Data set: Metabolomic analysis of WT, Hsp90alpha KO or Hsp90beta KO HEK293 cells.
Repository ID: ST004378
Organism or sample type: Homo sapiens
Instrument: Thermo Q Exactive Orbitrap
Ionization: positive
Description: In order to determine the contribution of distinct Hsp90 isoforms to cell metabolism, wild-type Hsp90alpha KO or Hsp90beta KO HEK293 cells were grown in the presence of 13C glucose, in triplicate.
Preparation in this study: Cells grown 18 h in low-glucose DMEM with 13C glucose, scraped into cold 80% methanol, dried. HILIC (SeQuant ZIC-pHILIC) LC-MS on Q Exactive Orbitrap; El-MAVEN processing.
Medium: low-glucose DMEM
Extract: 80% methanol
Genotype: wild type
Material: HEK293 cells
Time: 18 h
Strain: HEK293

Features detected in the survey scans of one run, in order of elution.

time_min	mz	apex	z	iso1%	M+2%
15.23	315.200	2.8e4	-	-	-
15.25	147.108	1.4e5	-	-	-
15.25	147.105	7.0e4	-	-	-
15.25	413.176	3.2e4	-	-	-
15.25	131.083	2.9e4	-	-	-
15.27	130.091	6.8e4	-	-	-
15.27	327.079	4.7e4	-	-	-
15.27	186.112	3.2e4	-	-	-
15.27	249.102	3.0e4	-	-	-
15.29	328.075	2.3e5	-	-	-
15.29	143.118	3.7e4	-	-	-
15.29	112.076	3.6e4	-	-	-
15.31	289.053	1.2e5	-	-	-
15.31	311.035	3.1e4	-	-	-
15.34	128.143	6.0e4	-	-	-
15.34	76.076	4.4e4	-	-	-
15.34	365.035	2.9e4	-	-	-
15.34	189.123	2.7e4	-	-	-
15.38	166.107	3.0e4	-	-	-
15.40	130.162	8.2e4	-	-	-
15.40	675.119	7.6e4	1	28	-
15.40	126.128	4.0e4	-	-	-
15.42	670.103	1.2e5	1	26	23
15.42	364.049	8.0e4	-	-	-
15.42	692.085	3.4e4	-	-	-
15.44	526.004	1.4e5	-	-	-
15.44	207.159	3.9e4	-	-	-
15.44	152.056	3.3e4	-	-	-
15.44	567.962	2.8e4	-	-	-
15.46	527.008	1.3e5	1	52	-
15.46	185.165	3.2e4	-	-	-
15.48	545.980	1.1e5	1	17	21
15.48	202.123	4.8e4	-	-	-
15.48	541.024	3.7e4	-	-	-
15.50	550.997	7.5e4	-	-	-
15.50	125.107	4.5e4	-	-	-
15.50	130.164	3.7e4	-	-	-
15.53	525.001	1.1e5	-	-	-
15.53	172.170	4.0e4	-	-	-
15.53	165.066	2.8e4	-	-	-
